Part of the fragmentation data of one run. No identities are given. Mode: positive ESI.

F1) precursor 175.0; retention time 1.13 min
# 10-100%
122.9,129.0,134.0,139.0,141.0,157.0,158.0,159.0,160.0,175.0

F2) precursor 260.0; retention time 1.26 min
# 10-100%
125.0,134.0,135.0,146.0,200.9,218.9,234.9,235.0,236.9,255.0

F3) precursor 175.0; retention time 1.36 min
# 10-100%
89.0,107.0,116.9,122.9,128.0,134.0,139.0,141.0,157.0,175.0

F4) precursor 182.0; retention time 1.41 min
# 10-100%
89.0,101.9,107.0,108.2,116.0,116.9,136.9,143.0,152.9,159.0

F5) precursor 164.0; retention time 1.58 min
# 10-100%
98.0,99.0,107.0,116.0,125.0,125.5,127.9,134.0,143.0,164.0

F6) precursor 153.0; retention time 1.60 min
# 10-100%
116.9,132.0,134.1,134.9,135.1,136.1,136.9,140.2,151.1,153.0

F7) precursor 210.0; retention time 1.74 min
# 10-100%
89.0,98.0,107.0,116.0,116.9,120.9,125.0,134.0,134.5,136.9

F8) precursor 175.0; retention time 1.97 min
# 10-100%
116.9,120.9,121.0,122.9,134.9,139.0,141.0,157.0,159.0,175.0

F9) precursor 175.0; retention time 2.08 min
# 10-100%
89.0,107.5,116.9,120.9,139.0,141.0,151.0,157.0,159.0,175.0

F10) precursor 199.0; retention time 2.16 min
# 10-100%
116.9,123.0,134.9,139.0,140.0,141.0,157.0,159.0,175.0,177.0

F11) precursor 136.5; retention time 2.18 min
# 10-100%
89.0,107.0,112.1,116.0,116.9,120.9,125.0,134.0,134.9,136.1

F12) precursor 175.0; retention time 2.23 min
# 10-100%
116.9,122.9,134.9,138.9,141.0,151.0,153.0,157.0,159.0,175.0

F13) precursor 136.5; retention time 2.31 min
# 10-100%
89.0,98.0,99.5,107.0,116.0,116.5,116.9,134.0,134.5,134.9

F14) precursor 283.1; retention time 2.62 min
# 10-100%
136.1,200.9,226.9,269.9
# 0-10%
137.1,210.9,213.4,224.9,234.9,260.9

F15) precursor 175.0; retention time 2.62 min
# 10-100%
107.0,116.9,134.9,139.0,147.0,153.0,157.0,158.0,159.0,175.0

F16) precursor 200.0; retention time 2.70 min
# 10-100%
121.0,122.9,139.0,141.0,143.0,151.0,157.0,159.0,169.0,175.0

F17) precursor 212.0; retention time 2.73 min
# 10-100%
98.0,107.0,125.0,134.0,134.5,135.0,143.0,164.0,177.0,187.0

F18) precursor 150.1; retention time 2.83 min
# 10-100%
107.1,120.1,121.1,134.1,135.1,136.1,150.1
# 0-10%
93.1,98.0,125.0

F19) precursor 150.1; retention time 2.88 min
# 10-100%
116.9,120.1,134.1,135.1,136.1,150.1
# 0-10%
91.1,104.0,105.1,134.9

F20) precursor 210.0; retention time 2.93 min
# 10-100%
98.0,107.0,116.0,122.9,125.0,134.0,136.9,141.0,143.0,159.0

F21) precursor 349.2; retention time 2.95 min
# 10-100%
215.9,226.2,230.9,230.9,246.4,267.9,269.2,282.4,300.4,349.2

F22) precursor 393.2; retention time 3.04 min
# 10-100%
282.9,293.9,352.2,393.2
# 0-10%
248.9,266.9,276.9,285.1,320.4,327.9

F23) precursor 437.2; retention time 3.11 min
# 10-100%
437.2
# 0-10%
153.1,227.0,256.0,271.4,298.9,301.9,323.8,378.8,424.4

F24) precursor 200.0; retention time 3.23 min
# 10-100%
102.0,122.9,139.0,141.0,142.0,157.0,159.0,169.0,175.0,177.0

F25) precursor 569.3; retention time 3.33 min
# 10-100%
337.8,370.8,415.1,433.4,433.5,439.8,469.3,484.8,522.3,569.3

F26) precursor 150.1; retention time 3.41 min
# 10-100%
106.1,120.1,122.1,134.1,135.1,136.1,150.1
# 0-10%
103.1,107.1,108.1

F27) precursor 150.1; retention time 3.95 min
# 10-100%
105.1,120.1,134.1,135.1,136.1,150.1
# 0-10%
116.9,119.1,121.1,124.1

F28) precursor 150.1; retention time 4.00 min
# 10-100%
106.1,107.1,118.1,120.1,134.1,135.1,136.1,148.1,150.1
# 0-10%
89.5

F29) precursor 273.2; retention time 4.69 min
# 10-100%
105.1,107.1,209.6,212.6,221.6,222.1,230.6,234.6,243.6,244.1

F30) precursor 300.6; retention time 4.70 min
# 10-100%
175.6,189.6,196.6,230.9,235.1,241.2,242.4,243.6,244.1,252.6

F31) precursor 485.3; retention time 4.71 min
# 10-100%
261.6,309.4,312.9,340.5,360.4,377.4,391.9,396.8,407.5,408.8

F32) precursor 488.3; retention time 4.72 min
# 10-100%
276.9,288.9,292.9,330.9,384.5,388.9,389.9,393.8,446.9,488.3

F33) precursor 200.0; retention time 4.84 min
# 10-100%
122.9,134.9,139.0,141.0,151.0,157.0,159.0,169.0,175.0,177.0

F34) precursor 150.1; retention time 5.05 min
# 10-100%
118.1,120.1,134.1,135.1,136.1,150.1
# 0-10%
107.1,121.1,133.8,134.0

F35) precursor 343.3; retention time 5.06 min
# 10-100%
95.1,188.9,211.5,234.0,240.2,241.2,246.9,251.4,285.2,307.4

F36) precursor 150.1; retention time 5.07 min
# 10-100%
120.1,121.1,134.1,135.1,136.1,150.1
# 0-10%
80.7,93.1,106.1,134.9

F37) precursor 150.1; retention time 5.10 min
# 10-100%
120.1,134.1,134.9,135.1,136.1,150.1
# 0-10%
107.1,108.1,118.1,134.1

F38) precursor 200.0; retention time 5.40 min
# 10-100%
122.9,138.9,139.0,141.0,151.0,157.0,159.0,175.0,177.0,200.0

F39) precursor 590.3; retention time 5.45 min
# 10-100%
173.0,179.2,303.3,331.3,349.3,358.3,405.3,406.3,407.3,408.8

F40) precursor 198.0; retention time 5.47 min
# 10-100%
46.8,122.9,138.9,139.0,141.0,149.0,159.0,175.0,177.0,184.9

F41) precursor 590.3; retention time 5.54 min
# 10-100%
173.0,184.1,331.3,332.3,369.3,405.3,406.3,485.3,503.3,590.3

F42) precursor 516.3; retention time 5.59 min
# 10-100%
104.1,125.0,149.1,159.1,184.1,333.2,352.0,362.8,375.2,516.3

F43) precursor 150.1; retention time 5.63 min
# 10-100%
120.1,134.1,135.1
# 0-10%
122.1,122.1,136.1,148.1,150.1

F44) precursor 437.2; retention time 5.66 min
# 10-100%
208.0,303.1,312.8,314.8,318.9,343.3,348.8,353.2,374.2,437.2

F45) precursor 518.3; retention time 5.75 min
# 10-100%
147.0,184.1,185.1,299.1,302.8,385.9,391.4,405.8,406.5
# 0-10%
266.2

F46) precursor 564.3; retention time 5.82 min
# 10-100%
104.1,105.1,177.0,184.1,456.9,457.0,465.8,493.3,505.2,506.2

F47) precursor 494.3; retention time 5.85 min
# 10-100%
104.1,184.1,215.0,339.2,350.3,357.9,393.5,429.7,473.8,494.3

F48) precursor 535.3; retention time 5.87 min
# 10-100%
183.9,302.8,428.2,433.2,437.2,449.8,464.8,465.5,508.8,535.3

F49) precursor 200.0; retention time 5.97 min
# 10-100%
121.0,122.9,139.0,141.0,149.1,157.0,159.0,169.0,175.0,177.0

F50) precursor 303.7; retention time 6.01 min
# 10-100%
120.5,129.5,131.0,138.5,150.1,156.2,166.1,181.0,240.1,254.5

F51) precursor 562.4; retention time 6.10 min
# 10-100%
104.1,184.1,231.0,370.8,386.3,386.9,432.8,546.3,562.4,562.4

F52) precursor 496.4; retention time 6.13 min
# 10-100%
184.1,186.1,236.2,319.5,342.8,357.9,358.9,402.8,409.8,496.4

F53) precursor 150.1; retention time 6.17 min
# 10-100%
120.1,134.1,135.1,136.1,150.1
# 0-10%
91.1,93.1,106.1,107.1,122.1

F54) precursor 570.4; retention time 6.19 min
# 10-100%
104.1,184.1,570.4
# 0-10%
105.1,129.1,185.1,387.3,388.3,407.9,553.4

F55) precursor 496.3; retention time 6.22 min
# 10-100%
104.1,184.1,185.1,478.3,496.3
# 0-10%
105.1,125.0,313.3

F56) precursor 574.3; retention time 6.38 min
# 10-100%
95.1,121.1,184.1,323.3,389.3,390.3
# 0-10%
107.1,133.1,147.1,271.2

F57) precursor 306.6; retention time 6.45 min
# 10-100%
113.0,136.9,138.5,154.9,174.9,184.1,193.0,211.0,229.0,265.1

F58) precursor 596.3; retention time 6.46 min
# 10-100%
208.0,389.3,390.3,491.3,492.3,509.3,510.3,535.3,596.3
# 0-10%
429.3

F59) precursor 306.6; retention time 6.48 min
# 10-100%
121.1,129.5,136.9,154.9,157.5,184.1,193.0,211.0,215.1,229.0

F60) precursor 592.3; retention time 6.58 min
# 10-100%
104.1,184.1,260.1,333.3,334.3,389.3,407.3,408.3,505.3,506.3

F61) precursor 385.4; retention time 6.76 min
# 10-100%
207.9,259.1,316.0,324.3,325.3
# 0-10%
195.1,269.1,297.1,314.3,326.3

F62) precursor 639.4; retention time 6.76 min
# 10-100%
184.1,371.9,383.3,390.3,410.3,500.8,526.8,528.7,639.3,639.4

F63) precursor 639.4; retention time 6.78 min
# 10-100%
173.0,253.1,350.9,366.9,368.9,370.2,479.3,553.3,560.0,639.4

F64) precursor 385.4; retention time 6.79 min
# 10-100%
139.0,167.0,206.9,208.5,221.1,223.1,323.9,324.3,325.3,328.6

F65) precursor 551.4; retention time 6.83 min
# 10-100%
118.0,184.1,220.9,285.9,301.1,360.4,372.9,411.8,414.8,551.4

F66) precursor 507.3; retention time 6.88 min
# 10-100%
388.0,389.2,391.9,410.9,421.2,422.2,422.8,505.3,507.1,507.3

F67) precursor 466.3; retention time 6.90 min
# 10-100%
294.3,295.3,312.3,463.3,464.3
# 0-10%
99.0,155.0,242.6,257.6,427.8

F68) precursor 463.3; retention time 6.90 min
# 10-100%
125.0,171.1,294.3,295.3,298.9,312.3,337.2,360.7,383.1,463.3

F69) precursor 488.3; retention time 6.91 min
# 10-100%
146.0,177.0,195.0,330.3,354.4,362.4,365.1,365.3,445.3,446.3

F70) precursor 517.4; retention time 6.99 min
# 10-100%
311.8,334.8,336.9,346.8,373.4,374.9,394.0,441.6,514.8,517.4

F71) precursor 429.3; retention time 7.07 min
# 10-100%
152.1,214.9,275.1,311.3,312.9,334.9,341.2,368.9,387.9,429.3

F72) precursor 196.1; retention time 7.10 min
# 10-100%
99.0,110.1,113.9,115.1,117.0,139.0,157.0,171.0,175.0,176.0

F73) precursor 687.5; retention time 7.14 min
# 10-100%
159.0,193.1,355.2,356.2,385.2,437.9,500.2,558.8,563.1,619.1

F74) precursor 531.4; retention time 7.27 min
# 10-100%
288.9,290.9,376.9,419.8,531.4
# 0-10%
185.1,211.1,293.2,401.2,418.9

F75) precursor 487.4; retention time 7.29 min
# 10-100%
123.0,206.5,325.8,325.9,338.8,344.9,367.2,371.2,469.4,487.4

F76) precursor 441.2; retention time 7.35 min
# 10-100%
155.0,226.9,231.4,319.2,320.2,339.2,344.9,354.9,401.4,411.9

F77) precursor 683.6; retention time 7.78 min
# 10-100%
256.9,353.3,354.3,526.8
# 0-10%
108.0,216.9,336.2,353.2,355.3,536.8

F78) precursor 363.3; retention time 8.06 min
# 10-100%
123.1,133.1,179.1,180.1,363.3
# 0-10%
145.1,161.1,181.2,302.9,363.2

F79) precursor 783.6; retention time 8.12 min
# 10-100%
159.0,234.2,402.6,403.3,404.3,404.3,438.3,508.9,582.8,622.7

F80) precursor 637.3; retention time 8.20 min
# 10-100%
147.1,227.0,393.1,414.8,525.2,526.2,581.2,582.2,637.3
# 0-10%
66.4

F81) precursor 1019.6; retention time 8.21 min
# 10-100%
383.3,384.3,385.3
# 0-10%
227.0,322.4,379.2,379.3,383.5,660.3,865.7

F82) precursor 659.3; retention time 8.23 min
# 10-100%
218.1,220.7,227.0,257.0,277.2,304.9,406.9,545.7,659.0,659.3

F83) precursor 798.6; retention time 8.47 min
# 10-100%
125.0,184.1,293.0,435.2,462.9,522.6,597.8,692.8,781.6,798.6

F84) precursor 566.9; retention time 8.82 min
# 10-100%
159.0,160.0,227.0,228.0,237.1,276.9,304.9,362.9,364.9,469.1

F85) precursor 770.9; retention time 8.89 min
# 10-100%
184.1,185.1,186.4,226.9,259.9,362.9,372.9,430.9,560.8,768.6

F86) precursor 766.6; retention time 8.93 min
# 10-100%
184.1,185.1,227.0,514.8,766.6
# 0-10%
299.2,424.9,440.9,548.8,583.5

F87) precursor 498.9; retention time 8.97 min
# 10-100%
91.0,135.0,140.1,157.1,159.0,227.0,243.1,268.9,466.8,499.3

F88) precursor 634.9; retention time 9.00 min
# 10-100%
159.0,184.1,189.0,189.1,227.0,289.2,294.9,550.8,598.9,631.4

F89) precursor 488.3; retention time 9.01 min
# 10-100%
129.1,201.0,209.1,216.9,226.9,289.2,298.8,350.3,488.2,488.3

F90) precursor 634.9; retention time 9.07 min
# 10-100%
159.0,227.0,249.9,273.1,357.1,359.9,475.8,520.8,633.1,635.1

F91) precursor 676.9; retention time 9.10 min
# 10-100%
133.0,201.0,216.9,227.0,268.0,271.0,336.9,337.9,381.3,407.0

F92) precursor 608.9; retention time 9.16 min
# 10-100%
135.0,159.0,179.1,198.1,201.0,264.1,271.0,336.9,411.2,463.3

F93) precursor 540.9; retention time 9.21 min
# 10-100%
130.0,135.0,159.0,201.0,226.9,250.2,413.3,414.2,418.2,508.3

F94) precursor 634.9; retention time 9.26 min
# 10-100%
227.0,228.0,294.9,323.9,362.9
# 0-10%
227.6,229.0,302.1,385.4,495.5

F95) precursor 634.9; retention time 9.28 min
# 10-100%
159.0,227.0,229.0,294.9,297.2,419.1
# 0-10%
268.1,295.0,598.4,632.4

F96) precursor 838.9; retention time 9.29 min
# 10-100%
159.0,178.1,227.0,363.9,382.3,413.3,430.9,451.4,514.9,614.8

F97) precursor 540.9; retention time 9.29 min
# 10-100%
159.0,159.0,201.0,202.0,211.1,225.1,297.1,475.3,510.4,539.2

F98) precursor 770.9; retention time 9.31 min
# 10-100%
74.8,159.0,184.1,185.1,226.9,294.9,362.9,363.0,413.3,430.9

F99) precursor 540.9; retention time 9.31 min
# 10-100%
130.0,135.0,183.0,201.0,227.0,276.1,298.9,301.2,508.2,538.3

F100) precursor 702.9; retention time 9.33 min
# 10-100%
159.0,216.9,226.9,230.9,280.9,295.9,309.0,362.9,430.9,702.9

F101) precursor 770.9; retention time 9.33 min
# 10-100%
159.0,184.1,185.1,226.9,294.9,348.9,362.9,413.3,414.3,430.9

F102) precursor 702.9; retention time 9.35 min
# 10-100%
159.0,227.0,288.9,294.9,309.2,362.9,364.9,425.2,430.8,430.9

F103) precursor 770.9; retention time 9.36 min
# 10-100%
125.0,159.0,184.1,227.0,294.9,340.3,362.9,413.3,430.9,768.6

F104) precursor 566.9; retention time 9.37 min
# 10-100%
138.5,155.1,159.0,200.9,203.1,227.0,300.9,365.2,502.3,563.3

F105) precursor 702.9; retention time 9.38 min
# 10-100%
159.0,227.0,294.9,362.9
# 0-10%
267.1,322.9,363.9,430.9,483.8,586.8

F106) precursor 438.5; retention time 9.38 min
# 10-100%
194.1,209.1,214.3,222.9,243.3,301.1,355.9,438.3,438.5
# 0-10%
318.2

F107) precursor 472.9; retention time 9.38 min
# 10-100%
159.0,201.0,201.0,250.9,268.9,290.9,360.9,413.3,414.3,471.3

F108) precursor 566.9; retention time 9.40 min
# 10-100%
159.0,227.0,228.0
# 0-10%
197.1,263.1,353.2,365.1,502.8,563.4,566.8

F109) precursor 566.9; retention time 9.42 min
# 10-100%
159.0,160.0,227.0,531.3
# 0-10%
161.0,343.9,481.3,527.1,532.4,555.3

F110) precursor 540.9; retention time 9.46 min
# 10-100%
201.0,226.9,268.9,271.0,336.9,338.0,404.9,429.2,496.2,539.3

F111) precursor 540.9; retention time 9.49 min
# 10-100%
135.0,201.0,209.1,227.0,263.1,266.0,294.1,370.2,374.9,411.2

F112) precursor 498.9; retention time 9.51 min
# 10-100%
91.0,159.0,160.0,163.1,200.7,227.0
# 0-10%
209.0,282.9,331.2,371.1

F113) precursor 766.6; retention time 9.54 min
# 10-100%
155.1,184.1,184.1,185.1,227.0,362.9,430.9,497.8,580.7,766.6

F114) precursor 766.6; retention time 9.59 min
# 10-100%
159.0,184.1,227.0,264.9,356.9,362.9,378.9,450.9,573.8,666.8

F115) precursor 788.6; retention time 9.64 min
# 10-100%
227.0,242.9,310.9,379.9,380.9,446.9,447.9,466.9,729.5,788.6

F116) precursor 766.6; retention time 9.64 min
# 10-100%
108.0,184.1,185.1,201.0,227.0,346.3,362.9,430.9,766.5,766.6

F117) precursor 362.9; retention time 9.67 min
# 10-100%
91.0,141.0,159.0,179.1,226.9,228.0,235.2,322.1,363.2,363.2

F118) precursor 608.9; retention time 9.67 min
# 10-100%
135.0,159.0,161.0,201.0,203.0,227.0,336.9,392.2,450.9,606.9

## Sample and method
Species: Acropora yongei
Mass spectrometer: maXis
Material: coral tissue extract
Method: C18 UPLC, positive ESI, maXis Q-TOF
Extract: 70% methanol
Title: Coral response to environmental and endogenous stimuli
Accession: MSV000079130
